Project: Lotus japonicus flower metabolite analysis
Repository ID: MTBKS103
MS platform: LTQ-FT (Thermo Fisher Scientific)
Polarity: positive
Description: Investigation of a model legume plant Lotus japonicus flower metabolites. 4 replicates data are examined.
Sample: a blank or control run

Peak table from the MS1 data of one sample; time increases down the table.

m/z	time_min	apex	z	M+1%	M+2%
294.259	35.97	2.3e3	-	-	-
253.219	36.01	5.1e3	-	-	-
240.179	36.07	2.4e4	-	-	-
207.159	36.17	5.5e3	-	-	-
294.259	36.19	2.6e3	-	-	-
306.265	36.24	3.1e3	-	-	-
644.322	36.37	2.0e3	-	-	-
207.158	36.42	3.7e4	-	-	-
271.187	36.74	1.9e4	-	-	-
294.259	36.92	2.5e3	-	-	-
240.180	36.94	2.6e4	-	-	-
207.161	37.00	4.2e4	-	-	-
283.174	37.02	5.2e3	-	-	-
207.160	37.12	3.4e4	-	-	-
300.202	37.37	1.8e4	-	-	-
324.206	37.41	4.5e3	-	-	-
392.288	37.42	2.2e3	-	-	-
207.158	37.43	4.1e4	-	-	-
280.248	37.46	1.7e3	-	-	-
294.259	37.48	2.3e3	-	-	-
271.188	37.49	1.8e4	-	-	-
240.182	37.56	1.9e4	-	-	-
329.234	37.64	4.0e3	-	-	-
294.259	37.68	2.6e3	-	-	-
329.235	37.71	3.4e3	-	-	-
240.180	37.75	2.1e4	-	-	-
224.183	37.85	5.0e4	-	-	-
224.185	37.95	5.2e4	-	-	-
240.180	37.97	2.4e4	-	-	-
388.254	37.97	6.2e3	-	-	-
294.259	37.98	2.8e3	-	-	-
285.210	37.98	2.0e3	-	-	-
294.259	38.12	2.5e3	-	-	-
324.207	38.20	1.8e3	-	-	-
279.160	38.23	2.2e3	-	-	-
436.342	38.59	2.6e3	-	-	-
283.175	38.71	1.8e3	-	-	-
240.182	38.77	2.2e4	-	-	-
329.237	38.81	3.1e3	-	-	-
294.259	38.81	2.7e3	-	-	-
306.263	38.91	2.4e3	-	-	-
285.211	38.93	4.0e3	-	-	-
271.189	38.99	1.9e4	-	-	-
324.207	39.09	1.8e3	-	-	-
271.189	39.34	2.0e4	-	-	-
253.221	39.36	5.6e3	-	-	-
285.211	39.36	4.6e3	-	-	-
207.159	39.48	4.0e4	-	-	-
329.235	39.56	2.6e3	-	-	-
256.174	39.81	1.7e4	-	-	-
324.207	39.89	4.7e3	-	-	-
388.254	40.03	5.0e3	-	-	-
294.259	40.04	2.7e3	-	-	-
239.147	40.14	5.3e3	-	-	-
285.211	40.15	5.3e3	-	-	-
240.182	40.25	1.9e4	-	-	-
271.189	40.27	2.1e4	-	-	-
324.205	40.31	7.0e3	-	-	-
329.238	40.33	3.8e3	-	-	-
253.222	40.39	4.4e3	-	-	-
306.264	40.43	2.1e3	-	-	-
294.259	40.47	2.5e3	-	-	-
285.211	40.49	4.6e3	-	-	-
207.159	40.64	3.0e4	-	-	-
283.176	40.71	2.8e3	-	-	-
240.179	40.79	2.2e4	-	-	-
240.180	40.93	1.8e4	-	-	-
388.254	40.97	4.1e3	-	-	-
253.219	41.03	5.4e3	-	-	-
324.206	41.15	4.2e3	-	-	-
329.235	41.15	3.9e3	-	-	-
207.158	41.17	3.6e4	-	-	-
229.141	41.21	7.4e3	-	-	-
240.179	41.23	2.0e4	-	-	-
345.228	41.27	2.5e3	-	-	-
283.176	41.29	4.0e3	-	-	-
294.259	41.31	2.3e3	-	-	-
271.187	41.33	2.0e4	-	-	-
267.236	41.35	5.6e3	-	-	-
240.180	41.37	1.9e4	-	-	-
253.221	41.37	4.6e3	-	-	-
272.193	41.45	3.7e3	-	-	-
240.180	41.47	2.2e4	-	-	-
239.151	41.55	7.8e3	-	-	-
392.288	41.61	2.1e3	-	-	-
224.186	41.64	9.8e3	-	-	-
285.211	41.77	5.4e3	-	-	-
229.143	41.82	2.3e4	-	-	-
207.159	41.82	1.9e4	1	14	-
252.217	41.84	5.1e4	1	14	-
224.186	41.84	3.7e4	1	10	-
261.131	41.88	1.8e3	-	-	-
280.248	41.93	4.3e3	-	-	-
388.254	41.95	2.0e3	-	-	-
324.208	41.99	6.6e3	-	-	-
392.288	42.07	2.2e3	-	-	-
207.158	42.09	6.9e4	-	-	-
240.179	42.10	1.4e4	-	-	-
250.210	42.12	1.2e4	-	-	-
285.211	42.19	4.0e3	-	-	-
388.255	42.31	3.1e3	-	-	-
207.159	42.33	5.8e4	-	-	-
229.140	42.36	1.3e4	-	-	-
271.188	42.38	2.0e4	-	-	-
300.200	42.45	1.7e4	-	-	-
207.159	42.51	5.6e4	-	-	-
324.206	42.51	4.6e3	-	-	-
344.229	42.54	1.1e4	-	-	-
329.235	42.54	3.0e3	-	-	-
283.175	42.58	3.5e3	-	-	-
271.187	42.62	2.0e4	-	-	-
240.181	42.64	1.8e4	-	-	-
388.254	42.64	2.1e3	-	-	-
217.104	42.65	7.6e3	-	-	-
239.149	42.71	8.9e3	-	-	-
285.210	42.71	3.9e3	-	-	-
240.182	42.76	2.0e4	-	-	-
436.342	42.82	1.9e3	-	-	-
388.254	42.86	1.9e3	-	-	-
392.288	42.87	1.9e3	-	-	-
240.180	42.95	1.8e4	-	-	-
207.161	42.98	4.6e4	-	-	-
271.188	43.00	2.2e4	-	-	-
240.180	43.00	2.0e4	-	-	-
324.206	43.04	3.8e3	-	-	-
224.186	43.08	7.0e3	-	-	-
285.211	43.09	4.5e3	-	-	-
388.255	43.17	4.6e3	-	-	-
271.187	43.31	2.0e4	-	-	-
285.210	43.35	2.1e3	-	-	-
271.188	43.50	2.2e4	-	-	-
436.342	43.52	1.9e3	-	-	-
240.182	43.53	2.0e4	-	-	-
294.259	43.57	2.2e3	-	-	-
329.237	43.63	2.7e3	-	-	-
240.182	43.64	2.2e4	-	-	-
294.259	43.66	2.4e3	-	-	-
207.161	43.72	4.7e4	-	-	-
388.254	43.72	4.4e3	-	-	-
253.220	43.76	7.0e3	-	-	-
207.159	43.89	4.9e4	-	-	-
294.259	43.93	2.3e3	-	-	-
224.186	44.00	8.0e3	-	-	-
229.139	44.04	8.8e3	-	-	-
271.188	44.07	2.3e4	-	-	-
240.181	44.07	1.7e4	-	-	-
207.159	44.10	7.4e3	-	-	-
324.205	44.24	3.5e3	-	-	-
283.175	44.26	3.8e3	-	-	-
285.209	44.30	4.3e3	-	-	-
294.259	44.39	2.4e3	-	-	-
240.182	44.42	2.0e4	-	-	-
240.180	44.59	1.7e4	-	-	-
217.106	44.59	9.7e3	-	-	-
207.159	44.92	7.2e3	-	-	-
224.187	44.97	6.1e4	-	-	-
240.179	45.06	1.4e4	-	-	-
388.255	45.08	3.9e3	-	-	-
285.211	45.08	3.6e3	-	-	-
227.157	45.11	9.5e3	-	-	-
294.259	45.21	2.5e3	-	-	-
227.155	45.27	8.6e3	-	-	-
392.288	45.39	2.2e3	-	-	-
253.219	45.43	5.2e3	-	-	-
322.295	45.43	1.9e3	-	-	-
324.207	45.49	4.6e3	-	-	-
250.209	45.50	1.1e4	-	-	-
388.254	45.51	2.0e3	-	-	-
240.181	45.60	1.7e4	-	-	-
239.150	45.62	7.9e3	-	-	-
207.157	45.63	4.2e4	-	-	-
207.159	45.78	4.8e4	-	-	-
240.180	45.80	1.5e4	-	-	-
285.210	45.85	4.7e3	-	-	-
227.153	45.89	1.2e4	-	-	-
436.342	45.89	1.8e3	-	-	-
392.288	45.94	1.7e3	-	-	-
207.159	46.06	4.5e4	-	-	-
239.148	46.14	1.1e4	-	-	-
283.175	46.22	4.4e3	-	-	-
294.259	46.24	2.5e3	-	-	-
229.143	46.30	6.3e3	-	-	-
285.211	46.30	5.8e3	-	-	-
240.180	46.32	1.7e4	-	-	-
217.105	46.39	1.1e4	-	-	-
217.103	46.45	1.1e4	-	-	-
294.259	46.47	2.4e3	-	-	-
229.142	46.49	6.7e3	-	-	-
285.211	46.51	5.2e3	-	-	-
324.207	46.54	4.1e3	-	-	-
271.188	46.65	2.5e4	-	-	-
329.237	46.65	2.8e3	-	-	-
256.177	46.67	1.8e4	-	-	-
324.209	46.69	5.9e3	-	-	-
240.182	46.74	2.0e4	-	-	-
344.229	46.74	1.2e4	-	-	-
207.161	46.80	4.0e4	-	-	-
300.202	46.80	1.6e4	-	-	-
285.209	46.85	3.7e3	-	-	-
388.255	46.87	5.4e3	-	-	-
